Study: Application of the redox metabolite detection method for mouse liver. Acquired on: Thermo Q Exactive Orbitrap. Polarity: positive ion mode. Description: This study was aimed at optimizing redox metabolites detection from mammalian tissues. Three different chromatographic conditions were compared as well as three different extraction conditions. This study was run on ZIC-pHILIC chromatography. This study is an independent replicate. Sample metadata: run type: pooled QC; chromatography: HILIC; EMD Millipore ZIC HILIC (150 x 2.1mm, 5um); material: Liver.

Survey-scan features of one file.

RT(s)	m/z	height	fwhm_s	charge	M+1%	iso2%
136	189.046	1.0e5	16	-	-	-
136	343.295	7.9e4	14	-	-	-
136	875.787	7.5e4	27	-	-	-
136	580.322	7.2e4	11	-	-	-
136	209.154	7.2e4	32	-	-	-
138	224.083	2.5e7	11	1	13	33
138	207.057	4.3e6	12	1	12	31
138	254.094	1.2e6	18	1	15	33
138	400.115	3.1e5	11	1	22	35
138	222.068	2.9e5	12	-	-	-
138	166.042	1.6e5	16	-	-	-
138	206.073	1.3e5	11	-	-	-
138	225.081	1.2e5	8	-	-	-
138	931.850	1.0e5	29	-	-	-
138	300.289	9.3e4	23	-	-	-
139	224.074	2.0e5	12	-	-	-
139	223.052	1.4e5	17	-	-	-
139	226.076	1.1e5	11	-	-	-
139	224.065	1.1e5	12	-	-	-
142	253.100	1.7e5	11	-	-	-
144	230.139	8.2e4	11	-	-	-
147	416.110	5.6e5	6	-	-	-
147	239.148	2.5e5	8	-	-	-
147	172.133	2.3e5	11	-	-	-
147	418.107	1.9e5	6	-	-	-
147	430.126	1.5e5	6	-	-	-
147	192.159	1.1e5	6	-	-	-
147	235.099	9.0e4	14	-	-	-
149	211.180	1.4e5	71	-	-	-
149	288.216	1.2e5	6	-	-	-
150	74.096	8.6e6	6	-	-	-
152	240.078	2.2e6	20	1	12	30
152	209.073	7.4e4	17	-	-	-
155	237.105	4.3e5	15	-	-	-
155	195.057	6.9e4	15	-	-	-
156	221.102	8.0e4	17	-	-	-
156	222.109	7.6e4	15	-	-	-
158	221.110	1.0e7	20	1	13	5
158	74.096	7.7e6	18	-	-	-
159	221.099	8.2e4	17	-	-	-
161	221.106	1.3e5	18	-	-	-
162	181.026	7.2e4	11	-	-	-
165	238.063	1.6e5	20	-	-	-
171	151.096	3.2e5	18	-	-	-
174	168.123	8.2e4	17	-	-	-
176	74.096	6.2e6	17	-	-	-
176	260.185	3.7e5	17	1	11	-
177	850.784	1.4e5	140	1	53	-
177	430.126	1.3e5	30	-	-	-
183	415.042	9.9e4	59	-	-	-
183	358.979	7.6e4	26	-	-	-
186	144.982	6.9e5	45	1	5	47
189	74.096	6.0e6	17	-	-	-
192	123.055	1.9e7	14	1	7	-
192	416.110	2.0e5	24	1	20	34
194	128.953	3.2e5	65	-	-	-
194	124.052	1.5e5	12	-	-	-
194	130.086	1.0e5	24	-	-	-
194	144.927	8.6e4	62	-	-	-
195	123.051	1.3e5	14	-	-	-
195	123.060	1.1e5	12	-	-	-
197	153.066	2.0e5	20	-	-	-
198	246.170	2.5e5	18	1	15	-
203	250.093	1.5e6	17	1	12	-
203	446.981	9.1e4	18	-	-	-
203	472.915	9.0e4	15	-	-	-
207	74.096	4.6e6	54	-	-	-
207	178.123	1.2e5	114	-	-	-
209	445.978	5.5e5	20	-	-	-
209	930.847	1.7e5	72	-	-	-
209	121.040	7.2e4	32	-	-	-
210	440.943	3.0e5	15	1	16	8
210	447.972	6.9e4	17	-	-	-
212	824.768	7.5e4	128	-	-	-
213	474.009	1.7e5	10	1	21	-
215	450.933	1.1e5	13	-	-	-
216	413.137	7.6e4	18	-	-	-
218	837.917	1.5e5	34	-	-	-
218	630.048	7.2e4	34	-	-	-
219	852.887	8.3e4	37	1	44	-
222	185.092	4.0e5	16	1	10	-
222	838.912	9.7e4	37	1	34	-
225	442.037	1.5e5	27	-	-	-
228	418.961	4.8e6	22	1	15	8
228	414.006	2.2e6	19	1	16	7
228	814.933	1.8e6	22	1	34	23
228	434.935	7.1e5	25	-	-	-
231	232.154	2.3e6	21	1	11	-
231	436.931	1.0e5	22	-	-	-
233	435.938	1.1e5	25	-	-	-
234	491.983	7.9e4	19	-	-	-
236	150.112	1.0e5	22	-	-	-
237	118.123	8.7e4	19	-	-	-
240	836.914	4.2e5	36	-	-	-
241	172.097	8.4e4	28	-	-	-
246	268.104	1.4e6	20	1	10	-
246	440.943	3.6e5	27	1	15	-
246	931.851	1.1e5	56	1	68	-
246	656.582	8.1e4	204	-	-	-
247	906.844	8.9e4	41	1	39	-
247	518.432	7.2e4	197	-	-	-
250	904.830	1.8e5	183	-	-	-
250	403.305	9.7e4	363	-	-	-
252	130.159	1.4e6	407	-	-	-
252	600.519	1.0e5	215	-	-	-
253	74.096	4.1e6	14	-	-	-
253	180.087	9.3e4	39	-	-	-
258	220.118	3.0e5	23	-	-	-
260	157.170	2.4e5	48	1	12	-
264	74.096	3.2e6	6	-	-	-
266	74.096	3.7e6	5	-	-	-
270	408.971	7.3e4	23	-	-	-
272	136.062	3.1e5	26	1	8	-
284	415.211	9.3e4	326	-	-	-
284	416.110	7.2e4	18	-	-	-
285	74.096	4.1e6	29	-	-	-
285	218.138	1.1e6	20	1	11	-
285	148.025	7.0e4	322	-	-	-
287	141.066	2.0e5	23	-	-	-
287	114.066	1.9e5	17	-	-	-
290	120.081	8.5e5	12	-	-	-
291	413.137	1.5e5	20	-	-	-
291	139.018	7.4e4	200	-	-	-
293	166.086	1.7e6	20	1	9	-
293	176.113	1.3e5	21	-	-	-
294	121.084	7.7e4	21	-	-	-
294	129.105	6.8e4	18	-	-	-
297	158.118	8.8e5	18	1	9	-
302	74.096	3.8e6	29	-	-	-
303	137.046	1.5e6	6	-	-	-
303	276.180	1.2e5	23	-	-	-
305	148.060	1.0e5	51	-	-	-
309	128.953	3.9e5	57	-	-	-
312	137.046	2.7e6	9	-	-	-
317	137.046	3.2e6	9	1	6	-
317	182.104	1.5e5	21	-	-	-
318	159.028	3.4e5	20	1	9	-
323	74.096	2.9e6	5	-	-	-
327	74.096	3.2e6	6	-	-	-
329	143.154	8.1e4	72	-	-	-
330	86.096	2.2e5	12	-	-	-
330	262.165	1.1e5	21	-	-	-
335	132.102	9.9e5	14	1	6	-
336	144.102	1.6e6	20	1	7	-
341	128.953	4.8e5	41	-	-	-
345	137.046	2.7e6	8	-	-	-
345	198.087	3.9e5	18	1	10	-
345	219.097	9.4e4	18	-	-	-
347	74.096	3.4e6	23	-	-	-
349	118.086	2.2e6	5	-	-	-
353	141.066	8.0e4	20	-	-	-
355	204.123	1.4e7	20	1	9	1
355	137.046	4.7e6	9	1	6	-
355	291.069	2.0e6	20	1	11	1
355	269.088	1.5e6	21	1	10	2
355	332.096	8.1e4	24	-	-	-
355	313.052	7.4e4	24	-	-	-
356	307.043	4.7e5	20	1	11	8
356	314.145	1.9e5	21	1	20	-
356	204.115	8.9e4	18	-	-	-
358	74.096	3.6e6	8	-	-	-
359	128.953	5.1e5	9	-	-	-
359	139.119	7.0e4	17	-	-	-
359	98.984	6.9e4	54	-	-	-
361	118.081	1.4e5	21	-	-	-
364	74.096	3.5e6	11	-	-	-
364	118.082	2.9e5	14	-	-	-
364	119.083	1.6e5	17	-	-	-
364	118.079	7.2e4	20	-	-	-
365	118.086	3.9e7	20	1	0	-
365	119.090	2.2e6	6	1	2	-
367	118.053	8.0e4	17	-	-	-
367	118.120	7.8e4	20	-	-	-
370	119.090	2.3e6	20	-	-	-
370	189.087	6.8e5	18	1	7	-
370	150.058	4.6e5	20	-	-	-
370	130.050	3.2e5	18	-	-	-
370	133.032	9.9e4	20	-	-	-
371	74.096	3.7e6	9	-	-	-
371	188.071	3.5e5	20	1	11	-
371	205.097	3.3e5	21	1	13	-
371	172.060	1.4e5	18	-	-	-
371	211.069	1.1e5	17	-	-	-
371	156.072	8.4e4	18	-	-	-
373	248.149	1.2e6	20	-	-	-
376	128.953	5.8e5	21	-	-	-
377	249.152	1.4e5	18	-	-	-
380	139.050	1.1e5	65	-	-	-
392	138.055	8.9e5	23	1	9	-
392	157.061	4.2e5	20	1	7	-
401	139.018	1.1e5	92	-	-	-
404	74.096	4.1e6	18	-	-	-
410	204.134	1.0e5	20	-	-	-
412	104.071	5.2e5	26	-	-	-
412	135.102	5.2e5	36	-	-	-
422	118.086	1.4e6	15	1	5	-
422	234.917	8.4e4	112	-	-	-
424	304.175	4.0e5	18	1	16	-
424	170.092	3.3e5	17	-	-	-
424	130.086	1.3e5	35	-	-	-
424	72.081	1.3e5	23	-	-	-
425	166.072	1.3e5	27	-	-	-
431	74.096	3.7e6	24	-	-	-
433	786.163	1.2e5	18	1	34	-
444	115.123	9.4e4	71	-	-	-
445	74.096	4.8e6	11	-	-	-
445	116.071	2.2e6	17	1	7	-
445	135.102	5.3e5	44	-	-	-
445	122.084	2.2e5	15	-	-	-
447	165.055	1.4e5	18	-	-	-
447	285.082	1.3e5	18	-	-	-
447	139.018	1.3e5	23	-	-	-
447	136.076	1.1e5	18	-	-	-
450	182.081	6.1e5	18	1	11	-
450	307.064	1.7e5	18	1	14	-
450	153.041	1.6e5	18	-	-	-
451	160.097	1.3e5	20	-	-	-
451	175.058	8.7e4	17	-	-	-
453	334.185	1.1e5	15	-	-	-
454	236.014	7.4e4	24	-	-	-
456	128.953	7.6e5	87	-	-	-
459	74.096	4.4e6	14	-	-	-
460	143.082	1.4e5	20	-	-	-
465	162.112	2.0e6	5	-	-	-
465	146.081	1.7e5	18	-	-	-
471	290.159	4.3e5	15	1	16	-
471	139.018	1.3e5	15	-	-	-
472	74.096	4.8e6	8	-	-	-
472	209.003	8.0e4	21	-	-	-
475	162.120	7.7e4	12	-	-	-
477	74.096	4.5e6	8	-	-	-
477	162.105	9.7e4	12	-	-	-
478	162.112	1.3e7	17	1	7	1
478	810.132	1.1e5	14	-	-	-
480	160.133	1.5e6	17	1	10	-
480	385.128	8.0e5	17	1	17	4
480	175.108	8.9e4	17	-	-	-
481	135.102	5.5e5	23	-	-	-
481	146.118	3.7e5	17	1	9	-
481	162.106	7.0e4	17	-	-	-
483	74.096	5.2e6	6	-	-	-
483	139.018	1.4e5	17	-	-	-
484	181.008	3.1e5	18	-	-	-
484	319.005	1.3e5	18	-	-	-
484	129.066	1.3e5	15	-	-	-
484	247.057	1.2e5	15	-	-	-
489	74.096	6.4e6	18	1	4	-
489	184.073	1.1e5	9	-	-	-
489	259.092	9.7e4	14	-	-	-
489	204.123	8.8e4	11	-	-	-
493	574.094	2.1e5	14	1	20	-
495	139.018	1.5e5	8	-	-	-
498	276.144	3.1e5	14	1	14	-
498	202.922	1.1e5	29	-	-	-
498	119.090	7.9e4	14	-	-	-
502	118.086	1.1e6	17	-	-	-
502	144.927	1.4e5	30	-	-	-
504	74.097	6.1e6	6	-	-	-
504	128.953	8.2e5	35	-	-	-
504	205.068	1.8e5	17	-	-	-
504	233.063	7.1e4	24	-	-	-
504	186.944	6.8e4	23	-	-	-
505	234.918	8.5e4	27	-	-	-
507	74.096	5.5e6	8	-	-	-
507	139.018	1.5e5	14	-	-	-
508	248.113	1.4e5	15	-	-	-
511	139.123	1.5e5	42	-	-	-
516	180.978	1.3e5	26	-	-	-
516	183.149	9.1e4	60	-	-	-
519	214.032	8.0e4	41	-	-	-
520	241.029	2.2e5	17	1	9	-
522	441.163	9.7e5	14	1	19	4
522	120.065	2.9e5	15	-	-	-
524	244.079	3.8e5	26	-	-	-
524	521.381	1.4e5	32	1	32	-
524	493.350	1.4e5	26	1	36	-
524	399.032	1.3e5	21	-	-	-
525	203.053	3.3e6	30	1	6	1
525	234.077	1.1e6	23	1	7	5
525	290.134	4.1e5	14	-	-	-
525	666.132	2.1e5	17	1	33	-
525	250.051	1.7e5	27	-	-	-
525	312.116	1.3e5	15	-	-	-
525	165.051	1.2e5	26	-	-	-
525	119.086	1.1e5	515	-	-	-
525	181.028	8.5e4	27	-	-	-
525	219.026	7.3e4	29	-	-	-
527	74.096	8.2e6	29	-	-	-
527	178.059	1.7e6	12	1	7	-
527	132.077	1.6e6	6	-	-	-
527	377.050	3.2e5	20	1	13	-
527	551.096	9.2e4	17	-	-	-
527	140.002	8.6e4	24	-	-	-
527	194.033	7.1e4	11	-	-	-
527	186.160	6.8e4	47	-	-	-
530	306.154	2.1e5	14	1	18	-
530	383.115	9.2e4	18	-	-	-
530	302.070	8.4e4	38	-	-	-
531	156.077	1.2e7	17	1	7	-
531	110.071	4.7e5	17	1	9	-
531	165.088	3.4e5	15	-	-	-
531	157.074	1.4e5	14	-	-	-
533	355.068	1.4e6	32	1	12	5
533	221.003	4.3e5	12	-	-	-
533	307.026	3.7e5	24	-	-	-
533	391.101	1.9e5	21	1	18	-
533	219.995	8.8e4	14	-	-	-
533	419.017	7.8e4	8	-	-	-
534	395.049	1.1e5	18	-	-	-
534	379.072	9.4e4	18	-	-	-
534	306.029	8.3e4	24	-	-	-
536	296.065	8.4e4	14	-	-	-
537	132.077	9.8e6	11	1	4	-
537	280.091	9.1e5	14	1	9	-
537	252.077	5.9e5	14	1	9	6
537	268.051	1.4e5	15	-	-	-
537	281.029	1.1e5	15	-	-	-
537	232.042	1.1e5	27	-	-	-
537	261.121	7.9e4	29	-	-	-
537	86.060	6.8e4	44	-	-	-
539	90.055	1.4e6	15	1	4	-
539	135.102	7.0e5	68	-	-	-
539	102.128	3.8e5	90	1	7	-
539	387.070	3.0e5	13	1	13	-
539	199.021	2.7e5	12	-	-	-
539	190.107	2.7e5	42	1	13	-
539	371.042	1.8e5	26	-	-	-
539	74.098	1.7e5	6	-	-	-
539	204.044	1.4e5	18	-	-	-
539	133.074	9.5e4	15	-	-	-
539	180.087	8.7e4	38	-	-	-
539	248.095	8.6e4	13	-	-	-
539	340.000	8.4e4	24	-	-	-
539	98.984	8.1e4	32	-	-	-
539	502.065	7.4e4	33	-	-	-
539	214.091	7.4e4	128	-	-	-
540	258.110	2.3e7	13	1	9	1
540	333.086	7.4e6	33	1	11	4
540	230.095	3.8e6	15	1	9	4
540	370.052	5.7e5	18	1	12	-
540	186.106	2.8e5	13	-	-	-
540	495.067	1.4e5	16	-	-	-
540	213.098	1.4e5	63	-	-	-
540	336.086	1.3e5	13	-	-	-
540	104.107	1.1e5	12	-	-	-
540	383.038	9.2e4	15	-	-	-
540	302.994	8.8e4	10	-	-	-
540	344.032	8.2e4	26	-	-	-
540	259.107	7.5e4	10	-	-	-
540	125.000	7.2e4	10	-	-	-
542	74.096	8.5e6	15	1	5	-
542	136.061	4.2e5	9	-	-	-
542	184.073	1.3e5	13	-	-	-
542	233.113	1.2e5	13	-	-	-
542	559.157	7.4e4	10	-	-	-
542	126.017	6.8e4	7	-	-	-
543	348.070	1.3e7	13	1	11	2
543	426.047	2.9e5	13	1	13	-
543	129.066	2.6e5	16	-	-	-
543	177.039	9.9e4	16	-	-	-
545	167.048	8.9e4	21	-	-	-
545	795.058	8.4e4	13	-	-	-
545	143.048	7.2e4	23	-	-	-
546	773.076	2.1e5	10	1	21	27
546	413.997	1.4e5	16	-	-	-
546	620.081	1.1e5	13	-	-	-
546	147.069	1.1e5	17	-	-	-
546	170.058	1.0e5	15	-	-	-
546	465.015	9.2e4	15	-	-	-
546	108.011	7.5e4	18	-	-	-
548	126.022	1.2e7	18	1	2	5
548	523.048	3.7e5	13	1	11	17
548	273.018	1.8e5	18	-	-	-
548	501.066	1.5e5	10	-	-	-
548	127.021	1.0e5	15	-	-	-
548	376.050	8.8e4	13	-	-	-
549	147.076	1.9e7	17	1	6	1
549	130.050	1.5e7	17	1	5	1
549	148.004	7.9e5	23	-	-	-
549	84.044	6.4e5	17	1	7	-
549	251.036	5.3e5	15	-	-	-
549	398.033	4.4e5	16	-	-	-
549	144.982	3.9e5	203	-	-	-
549	420.015	1.7e5	20	-	-	-
549	148.073	1.5e5	17	-	-	-
549	400.028	8.4e4	15	-	-	-
549	545.030	7.1e4	12	-	-	-
551	171.076	1.7e5	17	-	-	-
551	126.018	6.9e4	12	-	-	-
554	147.071	1.4e5	15	-	-	-
554	101.071	1.4e5	18	-	-	-
554	130.046	1.0e5	17	-	-	-
554	295.000	8.2e4	21	-	-	-
554	441.996	6.8e4	12	-	-	-
555	169.058	2.5e6	12	1	5	-
555	130.159	8.1e5	53	-	-	-
555	169.986	6.4e5	18	-	-	-
555	332.561	3.2e5	15	2	25	-
555	152.032	2.1e5	12	-	-	-
555	185.032	1.9e5	14	-	-	-
